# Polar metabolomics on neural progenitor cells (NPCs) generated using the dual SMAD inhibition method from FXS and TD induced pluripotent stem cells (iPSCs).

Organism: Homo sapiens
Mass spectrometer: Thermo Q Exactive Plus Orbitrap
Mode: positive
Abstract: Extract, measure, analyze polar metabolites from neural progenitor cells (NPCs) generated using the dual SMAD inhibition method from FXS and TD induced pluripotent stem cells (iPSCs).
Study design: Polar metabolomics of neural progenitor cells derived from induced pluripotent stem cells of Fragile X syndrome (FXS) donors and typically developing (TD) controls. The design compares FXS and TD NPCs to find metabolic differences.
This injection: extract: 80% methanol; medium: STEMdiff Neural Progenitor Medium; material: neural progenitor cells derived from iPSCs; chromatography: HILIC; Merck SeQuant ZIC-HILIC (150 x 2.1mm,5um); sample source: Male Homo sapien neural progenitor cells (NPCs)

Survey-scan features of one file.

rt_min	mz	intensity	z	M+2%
8.62	149.057	7.1e5	-	-
8.64	399.144	1.0e7	1	4
8.64	98.984	9.2e5	-	-
8.66	262.050	1.2e7	1	-
8.66	206.055	8.2e6	1	-
8.66	184.049	2.1e6	-	-
8.66	222.029	1.5e6	-	-
8.66	395.161	9.6e5	-	-
8.66	182.864	9.3e5	-	-
8.69	216.063	2.4e6	-	-
8.69	184.089	1.6e6	-	-
8.69	381.103	1.4e6	-	-
8.69	582.210	9.5e5	1	-
8.69	88.040	8.5e5	-	-
8.71	176.055	4.6e6	-	-
8.71	185.071	3.6e6	-	-
8.71	86.097	3.2e6	1	-
8.71	158.045	1.4e6	-	-
8.73	184.073	1.2e9	1	1
8.73	367.139	1.3e8	1	2
8.73	427.106	4.9e6	-	-
8.73	125.000	3.5e6	-	-
8.73	98.985	1.8e6	-	-
8.73	572.187	8.3e5	-	-
8.76	550.205	3.4e6	1	-
8.76	104.107	1.9e6	-	-
8.76	182.866	1.1e6	-	-
8.76	378.124	9.9e5	2	-
8.78	134.045	3.8e6	-	-
8.78	185.294	1.1e6	-	-
8.80	389.121	3.0e6	1	-
8.80	184.062	2.5e6	-	-
8.80	184.040	1.1e6	-	-
8.83	113.108	2.3e6	-	-
8.83	184.099	1.9e6	-	-
8.83	184.155	7.6e5	-	-
8.85	428.108	7.8e5	-	-
8.90	74.097	4.7e6	-	-
8.94	123.041	1.2e6	-	-
8.97	147.076	4.2e6	-	-
8.99	148.060	3.0e6	-	-
8.99	428.036	2.7e6	1	-
8.99	146.027	9.1e5	-	-
9.02	74.097	4.2e6	-	-
9.02	234.025	7.0e5	-	-
9.04	489.114	4.8e6	1	4
9.04	395.109	2.3e6	1	-
9.04	112.051	7.2e5	-	-
9.06	212.043	3.2e7	1	1
9.06	423.079	3.9e6	1	-
9.09	192.032	4.9e6	1	4
9.09	146.027	1.5e6	1	-
9.09	84.045	1.4e6	-	-
9.09	114.066	9.7e5	-	-
9.09	290.020	8.0e5	-	-
9.09	216.014	7.1e5	-	-
9.11	204.087	4.6e6	1	-
9.11	608.089	3.8e6	1	5
9.11	138.055	1.9e6	1	-
9.11	245.113	1.3e6	1	-
9.11	184.067	1.0e6	-	-
9.11	405.009	6.9e5	1	-
9.13	88.076	2.9e6	-	-
9.13	115.123	9.7e5	-	-
9.13	100.112	8.4e5	-	-
9.16	630.071	9.0e5	1	-
9.18	104.107	1.1e7	-	-
9.18	86.097	2.1e6	-	-
9.21	139.123	7.7e5	-	-
9.25	115.123	9.7e5	-	-
9.28	156.077	6.2e6	1	-
9.28	110.072	1.3e6	-	-
9.28	231.097	1.3e6	1	-
9.30	164.008	1.9e6	1	-
9.30	305.027	1.6e6	-	-
9.30	343.012	6.9e5	-	-
9.32	277.139	9.7e5	1	-
9.35	104.107	2.9e7	1	-
9.35	283.045	1.2e7	1	2
9.35	424.064	2.7e6	1	-
9.35	565.084	8.3e5	-	-
9.37	469.106	8.7e5	1	7
9.40	142.026	3.4e7	1	1
9.42	143.030	7.5e5	-	-
9.42	545.987	6.8e5	1	-
9.47	502.945	1.0e6	1	-
9.47	204.087	8.1e5	1	-
9.49	459.902	2.3e6	1	3
9.49	268.103	8.2e5	1	-
9.51	98.985	1.9e6	-	-
9.54	416.860	2.8e6	1	2
9.54	336.894	1.2e6	-	-
9.56	335.074	1.2e6	1	-
9.58	438.842	7.0e5	-	-
9.66	223.075	1.4e7	1	4
9.66	88.022	1.1e6	-	-
9.68	104.107	1.7e7	-	-
9.68	319.072	6.9e5	1	-
9.75	131.118	9.0e6	1	-
9.75	123.055	4.0e6	-	-
9.75	114.092	3.4e6	1	-
9.75	88.076	3.1e6	-	-
9.75	447.067	2.2e6	1	3
9.75	310.113	2.1e6	1	-
9.75	324.059	1.7e6	1	-
9.75	74.061	7.1e5	-	-
9.77	104.107	2.9e7	1	-
9.82	105.111	1.6e6	1	-
9.85	74.097	4.8e6	-	-
9.85	88.076	3.0e6	-	-
9.87	156.077	1.6e6	-	-
9.89	100.112	8.7e5	-	-
9.94	508.003	9.4e6	1	3
9.94	529.970	1.6e6	1	19
9.94	570.999	8.6e5	1	16
9.96	405.009	3.1e6	1	3
9.96	422.036	1.5e6	1	-
9.96	337.171	1.3e6	1	-
9.96	136.062	1.3e6	1	-
9.96	584.089	9.8e5	1	-
9.96	213.098	8.4e5	1	5
9.99	122.071	1.3e6	1	-
10.01	265.112	4.8e6	1	5
10.01	139.123	8.2e5	-	-
10.04	291.130	5.9e6	1	1
10.08	100.112	1.1e6	-	-
10.13	74.097	4.6e6	-	-
10.18	283.019	7.1e5	-	-
10.25	100.112	1.2e6	-	-
10.27	305.098	6.3e7	1	2
10.27	350.156	4.0e7	1	2
10.27	148.060	2.0e7	1	1
10.27	327.080	1.4e7	1	2
10.27	631.170	6.3e6	1	6
10.27	130.050	3.7e6	1	-
10.27	84.045	2.7e6	1	-
10.27	343.054	2.1e6	1	9
10.27	287.087	2.0e6	1	-
10.27	102.055	8.9e5	-	-
10.27	158.045	8.5e5	1	-
10.30	104.107	1.6e6	-	-
10.37	74.097	5.5e6	-	-
10.37	88.076	3.2e6	-	-
10.37	115.123	1.0e6	-	-
10.47	242.642	1.3e6	2	-
10.47	395.087	7.2e5	1	-
10.47	147.076	7.2e5	-	-
10.51	142.948	7.6e5	-	-
10.61	74.097	5.1e6	-	-
10.61	238.038	9.9e5	1	-
10.71	156.077	2.6e6	-	-
10.71	203.150	1.7e6	1	-
10.75	277.103	8.4e5	1	-
10.78	613.159	3.6e7	1	10
10.78	307.083	5.2e6	2	-
10.78	635.142	2.9e6	1	9
10.78	669.079	7.0e5	1	49
10.80	130.050	7.4e5	-	-
10.85	263.087	1.0e6	1	-
10.87	249.072	2.1e6	1	-
10.94	484.976	1.4e6	1	3
10.94	502.002	8.8e5	1	4
10.97	100.112	1.1e6	-	-
11.02	215.016	7.4e5	-	-
11.09	88.076	3.0e6	-	-
11.11	362.985	1.1e6	1	-
11.16	322.993	2.6e6	1	2
11.16	341.003	9.3e5	1	-
11.21	131.086	1.4e6	-	-
11.38	306.093	2.1e6	1	-
11.40	189.160	2.6e6	1	-
11.40	351.151	1.1e6	1	-
11.40	328.075	7.6e5	1	-
11.52	88.076	3.1e6	-	-
11.57	116.071	3.1e6	1	-
11.57	133.097	2.6e6	1	-
11.57	424.102	1.0e6	1	-
11.59	115.087	7.0e5	-	-
11.62	74.097	5.8e6	-	-
11.67	306.075	7.2e5	1	-
11.79	142.948	7.6e5	-	-
11.83	72.081	1.6e6	-	-
11.88	74.097	5.9e6	-	-
11.93	115.123	1.1e6	-	-
11.96	139.123	1.0e6	-	-
12.10	88.076	3.1e6	-	-
12.12	74.097	5.1e6	-	-
12.29	74.097	5.6e6	-	-
12.34	137.071	3.2e7	1	-
12.36	251.160	1.7e6	1	-
12.41	123.041	1.5e6	-	-
12.41	87.045	1.4e6	-	-
12.51	115.123	1.1e6	-	-
12.55	246.181	1.6e6	1	-
12.55	131.086	1.3e6	-	-
12.60	322.077	2.5e7	1	2
12.60	147.113	2.2e7	1	-
12.60	367.134	1.2e7	1	3
12.60	344.059	1.1e7	1	2
12.60	130.086	1.1e7	1	-
12.60	88.076	3.4e6	-	-
12.60	304.066	2.3e6	1	2
12.60	665.129	2.1e6	1	7
12.60	360.032	1.8e6	1	6
12.60	468.182	1.3e6	1	4
12.60	100.112	9.6e5	-	-
12.60	276.071	7.1e5	1	-
12.63	74.097	6.6e6	-	-
12.63	84.081	4.0e6	1	-
12.63	191.103	7.7e5	-	-
12.65	114.092	8.7e5	-	-
12.65	87.092	7.0e5	-	-
12.79	74.097	6.3e6	-	-
12.79	131.086	1.4e6	-	-
12.91	88.076	3.3e6	-	-
12.91	115.123	1.2e6	-	-
13.01	175.111	6.8e5	-	-
13.03	74.097	6.5e6	-	-
13.03	130.098	7.0e5	-	-
13.08	114.092	8.2e5	-	-
13.10	175.119	1.1e8	1	-
13.10	219.109	1.3e6	-	-
13.10	158.092	8.7e5	1	-
13.10	74.061	7.0e5	-	-
13.13	88.076	3.3e6	-	-
13.13	197.101	2.0e6	1	-
13.15	176.116	1.7e6	1	3
13.15	175.127	7.5e5	-	-
13.17	139.123	8.0e5	-	-
13.20	114.092	8.1e5	-	-
13.29	87.092	7.2e5	-	-
13.34	74.097	6.0e6	-	-
13.36	139.123	8.3e5	-	-
13.51	87.092	7.1e5	-	-
13.82	88.076	3.3e6	-	-
13.84	74.097	5.9e6	-	-
14.13	88.076	3.3e6	-	-
14.15	74.097	6.9e6	-	-
14.27	74.097	6.2e6	-	-
14.44	74.097	6.9e6	-	-
14.59	88.076	3.3e6	-	-
14.92	74.097	7.3e6	-	-
14.92	88.076	3.5e6	-	-
15.43	74.097	7.9e6	-	-
15.50	74.097	7.2e6	-	-
15.55	74.097	7.5e6	-	-
15.69	88.076	3.4e6	-	-
15.77	74.097	7.2e6	-	-
15.93	74.097	7.5e6	-	-
15.93	88.076	3.4e6	-	-
16.05	74.097	6.3e6	-	-
